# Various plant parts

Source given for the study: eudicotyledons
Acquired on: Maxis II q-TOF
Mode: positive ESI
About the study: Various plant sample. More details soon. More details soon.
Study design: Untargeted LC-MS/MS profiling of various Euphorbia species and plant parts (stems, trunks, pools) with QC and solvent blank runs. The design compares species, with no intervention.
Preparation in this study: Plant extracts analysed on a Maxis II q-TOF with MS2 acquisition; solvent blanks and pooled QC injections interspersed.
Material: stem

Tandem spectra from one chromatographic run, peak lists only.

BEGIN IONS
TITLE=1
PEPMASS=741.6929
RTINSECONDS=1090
88.0777 19
102.0911 34
107.0452 15
109.1003 49
119.0854 17
121.1017 17
135.1158 18
136.1203 22
137.1311 24
140.1205 15
147.1155 28
149.1366 24
163.1482 16
175.1056 21
177.1227 16
189.1623 46
191.1771 52
217.1978 18
219.2158 22
229.1981 19
243.2127 16
260.2477 16
261.2595 31
277.2152 28
308.1423 15
315.2531 27
326.1544 19
407.3833 39
409.3809 97
409.4533 22
410.3824 100
411.3854 29
423.3694 16
425.3801 22
426.3767 35
441.3682 18
END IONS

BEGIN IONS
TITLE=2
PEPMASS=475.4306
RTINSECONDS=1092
86.1132 4
95.0868 34
109.1005 21
111.1213 5
123.0812 100
123.1167 10
141.0917 75
151.1473 5
152.1497 6
160.1388 5
162.1429 5
163.1526 6
165.1629 7
166.1357 5
177.1073 11
203.1752 11
205.1154 7
207.2162 5
221.1424 5
223.0666 8
223.1185 6
227.2006 6
240.1161 7
247.2424 5
277.2838 13
309.2484 6
389.3794 11
397.3832 8
413.3899 5
417.3806 23
418.3705 10
434.3030 5
457.3897 7
459.2732 6
473.3782 10
475.4345 9
END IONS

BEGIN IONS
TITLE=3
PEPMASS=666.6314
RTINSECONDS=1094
81.0704 4
95.0857 12
107.0852 5
109.1011 14
119.0849 4
121.1010 6
123.1163 13
135.1169 14
137.1328 5
147.1177 5
149.1323 17
150.1334 3
159.1199 3
161.1330 8
163.1481 19
164.1504 3
175.1487 4
177.1644 5
187.1500 3
189.1642 15
191.1797 100
192.1831 16
193.1901 3
203.1797 18
204.1833 3
205.1955 16
215.1797 3
217.1948 21
218.2006 3
219.2105 30
220.2138 5
231.2117 3
409.3828 57
410.3871 18
411.3881 4
666.6284 6
END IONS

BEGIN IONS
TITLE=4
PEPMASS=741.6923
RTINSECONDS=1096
88.0765 24
93.0694 14
95.0850 28
109.1007 19
133.0650 12
133.0985 9
137.1342 35
138.0910 13
149.1313 16
150.1360 11
177.1085 9
177.1258 9
177.1639 18
189.1601 23
191.1787 39
203.1817 12
205.1977 21
217.1985 14
218.2030 11
229.1938 9
231.2095 9
232.2168 8
259.2376 18
260.2435 15
271.2426 12
277.2162 9
295.2289 12
296.2323 9
308.1485 14
315.2566 19
407.3679 15
409.3840 100
410.3831 81
411.3911 10
425.3771 23
426.3736 9
END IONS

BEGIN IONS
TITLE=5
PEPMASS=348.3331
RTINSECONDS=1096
73.0343 13
95.0848 30
118.0771 11
130.0794 10
133.0802 11
137.0537 13
158.1204 14
159.1193 12
161.0762 10
161.0963 15
165.1636 10
203.1775 10
215.1270 10
215.2466 10
217.1464 12
230.1439 24
232.0640 13
239.1151 14
239.2349 47
240.1213 9
248.1437 9
249.1374 11
249.1876 10
254.1449 17
265.2183 10
284.2600 14
285.1724 11
290.1575 13
292.7006 11
307.2137 11
313.2706 100
314.2714 19
330.1565 14
330.2902 23
330.3318 13
331.2908 38
END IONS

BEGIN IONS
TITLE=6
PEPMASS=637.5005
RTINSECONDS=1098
83.0868 7
95.0853 5
107.0485 31
108.0569 2
109.1001 3
119.0850 3
133.0690 3
133.0929 2
145.1094 2
147.1179 4
149.1313 6
151.1079 3
161.1362 4
163.1517 3
175.1134 5
177.1273 100
178.1322 7
191.1794 11
195.1378 3
197.1298 2
203.1779 6
205.1930 2
219.2214 3
409.3747 4
601.4841 32
602.4844 19
603.4847 10
604.4858 3
621.4797 2
END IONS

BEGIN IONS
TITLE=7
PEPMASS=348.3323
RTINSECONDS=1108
70.8827 16
85.1035 18
89.0600 11
95.0189 17
95.0848 15
97.0624 20
97.1036 16
117.8914 15
137.1305 22
147.0840 19
149.0991 18
151.1017 26
168.1816 14
169.1213 11
189.1092 12
189.9083 10
215.7572 14
223.1513 17
228.9915 17
230.1464 35
230.1963 14
231.1441 30
239.1113 29
239.2397 86
247.1739 19
250.9793 11
257.2503 14
275.1509 14
285.2159 13
289.1675 11
290.1601 58
307.2166 19
313.2698 100
315.2768 12
329.2807 21
331.3313 18
END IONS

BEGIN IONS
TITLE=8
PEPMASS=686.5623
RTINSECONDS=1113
151.0755 5
169.0502 10
169.0844 3
179.0701 2
195.0653 7
197.0817 8
213.0771 2
221.0459 11
223.0598 9
239.0561 17
240.0603 3
241.0707 100
242.0738 8
257.0653 6
259.0813 7
295.1196 5
297.1336 56
298.1380 8
313.1285 16
314.1329 3
315.1440 60
316.1476 12
371.2053 3
425.2524 8
426.2594 2
427.2677 35
428.2701 11
483.3341 2
537.3795 4
539.3922 8
540.3973 3
END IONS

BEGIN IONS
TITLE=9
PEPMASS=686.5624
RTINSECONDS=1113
141.0532 3
151.0766 3
169.0493 12
169.0820 2
179.0700 2
195.0652 7
197.0802 10
203.1770 2
221.0442 8
223.0609 7
239.0572 12
241.0703 100
242.0753 13
257.0639 5
259.0801 13
295.1148 5
297.1338 41
298.1381 4
313.1270 11
314.1317 3
315.1425 54
316.1457 9
371.2065 8
409.3828 2
410.3893 3
425.2518 8
427.2681 30
428.2760 8
483.3306 6
537.3745 4
539.3896 9
END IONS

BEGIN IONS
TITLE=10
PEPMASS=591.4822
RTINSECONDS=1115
81.0719 16
93.0719 12
95.0851 30
105.0697 9
107.0489 56
109.1005 28
119.0840 13
121.0984 24
123.1185 13
133.0993 10
135.1155 22
137.1312 23
147.1159 21
148.1215 9
149.0963 100
149.1307 33
150.0988 7
151.1449 8
159.1145 12
161.1323 27
163.1478 11
167.1070 8
175.1468 23
177.1622 25
187.1484 11
189.1653 8
201.1629 10
203.1778 28
205.1931 10
215.1787 14
217.1961 8
229.1923 18
271.2420 8
407.3638 22
425.3713 13
426.3799 9
END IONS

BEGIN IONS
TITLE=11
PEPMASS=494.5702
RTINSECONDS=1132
171.0116 1
223.1227 1
457.3869 1
459.4515 1
475.3980 16
476.4018 9
477.4013 3
477.4789 1
478.3941 1
478.4619 1
494.5646 100
END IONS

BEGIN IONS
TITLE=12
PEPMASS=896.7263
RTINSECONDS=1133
219.1745 4
262.2537 2
280.2613 4
716.6512 8
717.6586 4
734.6641 100
735.6675 51
736.6700 11
896.7133 7
END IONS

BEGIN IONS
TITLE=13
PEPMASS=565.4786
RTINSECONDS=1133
88.0758 6
108.9901 4
133.0889 11
145.0320 5
147.1160 6
151.0957 4
177.1056 5
178.1359 4
180.1820 5
205.1281 4
209.0468 10
209.0788 5
211.0633 4
215.1052 6
239.2343 4
281.2109 5
281.2909 8
282.2803 11
293.1332 10
298.6713 4
299.3064 24
300.3037 10
309.2817 4
309.3301 10
310.3113 19
327.3348 18
328.3532 4
351.2212 4
461.3218 5
505.4955 4
530.4173 5
530.4926 4
547.4384 100
548.4376 60
549.4259 20
550.4349 8
END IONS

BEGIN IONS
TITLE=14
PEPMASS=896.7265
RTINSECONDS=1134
219.1744 3
280.2634 3
716.6563 9
717.6541 4
734.6654 100
735.6696 51
736.6717 12
896.7159 9
END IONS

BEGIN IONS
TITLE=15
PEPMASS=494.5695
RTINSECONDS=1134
99.0802 1
109.1070 1
171.0106 2
223.1160 1
239.1180 1
369.3360 1
457.3903 2
458.3843 1
459.4649 1
460.4742 1
474.4094 1
475.3987 27
476.4015 13
477.4015 6
477.4620 5
478.4107 2
478.4655 2
494.5659 100
END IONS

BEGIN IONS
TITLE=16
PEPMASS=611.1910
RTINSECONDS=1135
73.0473 3
91.0578 6
109.1008 3
135.1152 3
137.1333 3
147.0654 5
147.1164 4
149.0440 6
167.0554 8
173.1318 2
175.1119 3
221.0844 15
225.0448 4
239.0961 29
240.0953 8
271.2403 3
279.1580 6
281.0535 6
285.0094 7
299.0610 28
300.0638 7
301.0616 4
355.0703 100
356.0719 38
357.0676 17
358.0654 4
371.0987 7
373.0785 7
415.0353 6
416.0384 4
418.9933 3
433.3000 2
489.0526 4
491.0522 2
577.1285 4
611.1909 16
END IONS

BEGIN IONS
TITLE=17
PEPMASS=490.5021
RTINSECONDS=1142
88.1122 13
153.0060 2
162.1327 2
171.0174 2
223.1194 2
239.1151 3
457.3936 4
474.4270 1
475.2880 2
475.3996 71
475.4857 2
476.4048 16
490.4988 100
END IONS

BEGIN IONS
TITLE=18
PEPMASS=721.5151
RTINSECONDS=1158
88.0780 1
95.0846 1
191.1812 1
203.1781 1
205.1953 1
217.1962 1
231.2134 1
297.2530 1
395.3689 1
409.3810 3
449.4716 1
551.3265 1
607.3899 3
608.3939 1
663.4509 15
663.5281 1
664.4550 4
721.5056 100
END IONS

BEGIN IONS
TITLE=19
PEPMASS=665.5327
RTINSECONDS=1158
81.0713 3
95.0863 5
107.0487 10
107.0867 3
109.1008 8
123.1161 5
133.0652 10
135.1157 3
137.1328 3
147.1167 6
149.1307 6
161.1324 3
163.1464 10
175.1118 20
175.1487 4
177.1270 29
189.1635 5
191.1785 28
203.1805 6
205.1939 4
217.1970 6
219.2106 15
271.2419 2
409.3820 22
410.3864 6
439.2046 5
495.2645 32
496.2666 11
497.2624 3
551.3281 68
552.3301 32
553.3340 6
607.3890 87
608.3928 53
609.3972 12
663.4511 100
END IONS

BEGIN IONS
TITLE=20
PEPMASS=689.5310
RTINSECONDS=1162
95.0862 28
107.0513 15
109.0993 19
119.0840 20
135.1170 35
147.1150 36
149.1312 34
150.1361 37
159.1178 29
161.1327 35
163.1477 47
175.1102 18
177.1265 53
177.1637 16
187.1475 27
189.1603 25
191.1815 56
203.1791 32
205.1970 28
215.1755 16
217.1983 37
243.2011 24
245.2268 17
257.2346 17
271.2417 14
273.2616 28
312.2794 15
395.3667 100
396.3665 20
407.3606 22
409.3808 52
410.3892 43
411.3854 15
687.4396 34
687.5555 18
687.6088 40
END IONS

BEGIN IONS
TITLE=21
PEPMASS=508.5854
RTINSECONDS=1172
83.0869 1
88.0773 1
95.0869 2
97.1019 1
135.1164 1
452.4814 2
471.4077 3
473.4707 3
473.5162 1
474.4690 1
475.4079 1
489.4162 39
489.4927 2
490.4186 23
490.4963 1
491.4128 9
491.4829 12
492.4205 2
492.4847 4
493.4912 1
506.3336 1
508.5811 100
END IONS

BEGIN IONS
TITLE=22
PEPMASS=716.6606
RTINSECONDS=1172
95.0851 4
109.1017 4
121.1005 6
127.1115 4
133.1018 3
135.1177 7
137.1321 4
143.1069 4
147.1186 5
149.1318 8
161.1327 5
163.1479 5
175.1491 3
177.1655 4
189.1624 4
191.1792 72
192.1841 11
201.1650 4
203.1790 12
205.1931 4
215.1821 3
217.1947 20
219.2076 4
221.1934 3
233.1903 6
235.2054 9
407.3724 5
409.3830 3
423.3964 10
425.3776 100
426.3799 32
427.3846 4
443.3908 16
444.3898 3
681.6164 12
682.6196 6
END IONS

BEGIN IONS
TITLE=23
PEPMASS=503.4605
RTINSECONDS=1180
81.0713 4
83.0240 2
83.0856 4
85.0668 2
88.0751 4
88.1115 3
93.0719 2
95.0887 3
97.0272 3
107.0884 4
111.0423 3
121.1008 11
122.0947 3
143.0878 2
149.0941 6
164.1560 2
167.1075 40
168.1090 5
175.1588 2
179.1752 2
409.3590 2
424.3921 4
425.4077 7
439.1949 2
441.3636 9
442.3736 2
445.4017 34
446.3953 5
468.3758 2
471.4028 6
486.2898 3
489.4137 100
491.1901 2
492.6010 2
501.3954 3
501.4866 8
END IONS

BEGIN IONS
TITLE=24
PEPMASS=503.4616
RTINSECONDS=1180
88.0748 8
88.1096 3
95.0854 10
107.0449 3
109.0984 2
111.1152 4
122.0938 4
149.0972 12
167.1067 29
192.1841 3
246.2292 3
253.1316 2
387.3161 3
424.3957 4
445.0261 2
445.4061 46
446.4074 11
471.3515 2
471.4134 6
475.3973 4
489.4134 100
489.4831 5
489.4966 3
490.4149 2
501.4861 9
END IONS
